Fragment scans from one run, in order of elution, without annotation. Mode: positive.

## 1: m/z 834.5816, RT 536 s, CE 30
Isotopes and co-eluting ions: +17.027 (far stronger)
HIGH (above 50% of base peak): [184.0728]
MID (15-50%): [185.0761, 186.0783]
LOW (below 15%): [93.0455, 146.9813, 340.3367, 466.1739]

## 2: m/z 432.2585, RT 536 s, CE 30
HIGH (above 50% of base peak): [69.0599, 69.2936, 70.5826, 72.7233, 88.1121, 91.1044]

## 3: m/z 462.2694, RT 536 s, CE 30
HIGH (above 50% of base peak): [50.9276, 61.2258, 70.2519, 195.2890, 279.9040]

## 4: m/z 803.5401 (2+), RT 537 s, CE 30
HIGH (above 50% of base peak): [184.0732]
MID (15-50%): [620.4720, 744.4703, 803.5422]
LOW (below 15%): [186.3697, 231.2668, 619.4756, 631.4739, 632.4688, 1113.8123]

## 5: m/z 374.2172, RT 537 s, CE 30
HIGH (above 50% of base peak): [58.3029, 88.1124, 134.4038, 180.2619, 239.7868]

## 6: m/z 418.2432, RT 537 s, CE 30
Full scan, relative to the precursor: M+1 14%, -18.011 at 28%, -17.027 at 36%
HIGH (above 50% of base peak): [59.0602, 73.9127, 88.1120, 92.0917, 100.0475, 213.7565, 214.8634, 221.1895, 382.2234]

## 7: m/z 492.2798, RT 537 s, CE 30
HIGH (above 50% of base peak): [88.1120, 208.0606, 233.2763, 233.7859]

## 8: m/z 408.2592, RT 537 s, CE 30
HIGH (above 50% of base peak): [57.7253, 108.3484, 132.2108, 226.1956, 234.6555, 294.6170]

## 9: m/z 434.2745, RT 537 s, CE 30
HIGH (above 50% of base peak): [52.8885, 88.1121, 92.9476, 125.8632]

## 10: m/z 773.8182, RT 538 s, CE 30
HIGH (above 50% of base peak): [84.0809, 123.1168, 166.1589, 184.0739, 202.1084]
MID (15-50%): [120.0581, 216.1234, 284.1853, 430.7948, 435.3861, 549.3112]

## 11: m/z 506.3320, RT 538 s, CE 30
HIGH (above 50% of base peak): [88.1118]
MID (15-50%): [99.0438, 114.1504, 122.0574, 138.9851, 265.0999, 411.2722]

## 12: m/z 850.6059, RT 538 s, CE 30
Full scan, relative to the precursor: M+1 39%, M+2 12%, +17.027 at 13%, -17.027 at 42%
HIGH (above 50% of base peak): [184.0731]
LOW (below 15%): [121.9888, 184.0522, 727.2552, 792.5517]

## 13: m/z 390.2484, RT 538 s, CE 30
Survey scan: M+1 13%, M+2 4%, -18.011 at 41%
HIGH (above 50% of base peak): [149.0229]
MID (15-50%): [88.1119]
LOW (below 15%): [76.8874, 167.0336, 290.9135]

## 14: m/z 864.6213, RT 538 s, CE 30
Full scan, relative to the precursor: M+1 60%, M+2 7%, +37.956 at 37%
HIGH (above 50% of base peak): [184.0730]
LOW (below 15%): [185.0787, 480.9388, 806.5779]

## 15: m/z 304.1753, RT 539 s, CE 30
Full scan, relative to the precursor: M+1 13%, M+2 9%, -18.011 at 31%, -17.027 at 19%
HIGH (above 50% of base peak): [70.9898, 144.2015, 243.8745, 255.2242, 258.5548]

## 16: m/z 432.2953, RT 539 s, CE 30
HIGH (above 50% of base peak): [88.1118]
MID (15-50%): [132.0043, 159.0650, 273.9658]

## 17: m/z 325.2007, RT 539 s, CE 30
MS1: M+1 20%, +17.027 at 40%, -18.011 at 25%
HIGH (above 50% of base peak): [57.2272, 88.7376, 100.3462, 107.6385, 139.1133]

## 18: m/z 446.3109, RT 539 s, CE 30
HIGH (above 50% of base peak): [88.1122]
MID (15-50%): [64.0055, 97.0651, 102.1276, 105.8559, 266.0712, 300.1317]

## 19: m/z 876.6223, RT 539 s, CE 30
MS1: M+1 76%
HIGH (above 50% of base peak): [184.0728]
LOW (below 15%): [101.9301, 184.0930, 209.0252, 330.7318, 391.6988]

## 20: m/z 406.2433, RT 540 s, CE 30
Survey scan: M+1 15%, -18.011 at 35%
HIGH (above 50% of base peak): [70.2264, 88.1121, 143.6656, 169.0853]

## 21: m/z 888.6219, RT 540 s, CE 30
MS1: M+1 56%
HIGH (above 50% of base peak): [184.0735]
MID (15-50%): [199.8836]
LOW (below 15%): [103.4117, 103.6228, 153.5966]

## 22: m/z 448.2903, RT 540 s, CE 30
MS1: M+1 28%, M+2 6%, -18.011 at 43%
HIGH (above 50% of base peak): [88.1118]
MID (15-50%): [102.0779, 102.1282, 241.1252]

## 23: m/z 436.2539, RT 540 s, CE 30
HIGH (above 50% of base peak): [149.0234]
MID (15-50%): [167.0340, 431.3997]
LOW (below 15%): [279.1540, 359.8778]

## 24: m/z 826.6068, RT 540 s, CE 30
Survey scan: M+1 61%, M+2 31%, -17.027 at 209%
HIGH (above 50% of base peak): [184.0731]
LOW (below 15%): [412.4463, 643.4574]

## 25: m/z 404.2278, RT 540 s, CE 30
HIGH (above 50% of base peak): [58.0716, 65.9050, 88.1119, 100.9875, 117.1393]

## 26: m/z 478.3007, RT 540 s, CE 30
HIGH (above 50% of base peak): [88.1117]
MID (15-50%): [51.1704, 52.1184, 59.0603, 59.1537, 97.0640, 114.4798, 115.3980, 177.2796, 179.5913, 237.4330, 247.5710, 258.3629]

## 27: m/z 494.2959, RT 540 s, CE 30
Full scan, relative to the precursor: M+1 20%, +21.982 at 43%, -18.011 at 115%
HIGH (above 50% of base peak): [96.8908, 101.0592, 256.0135]

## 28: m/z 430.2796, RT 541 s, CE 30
HIGH (above 50% of base peak): [88.1121]
MID (15-50%): [50.3426, 223.7409, 231.6044]

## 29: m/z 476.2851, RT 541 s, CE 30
HIGH (above 50% of base peak): [57.7501, 73.3245, 78.6628, 88.1121, 99.0364]

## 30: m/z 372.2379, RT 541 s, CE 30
HIGH (above 50% of base peak): [88.1119]
MID (15-50%): [97.9828, 239.0210, 302.8448]

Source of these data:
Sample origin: Caenorhabditis elegans
Mass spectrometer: Thermo Orbitrap ID-X Tribrid
This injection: medium: NGM plates with OP50, 51 mM NaCl; genotype: osm-8(dr170) ptr-23(dr180) double mutant; method: positive mode lipidomics, C18; material: whole worms (day 1 adults); time: day 1 adult; sample source: C.Elegans tissue
Dataset: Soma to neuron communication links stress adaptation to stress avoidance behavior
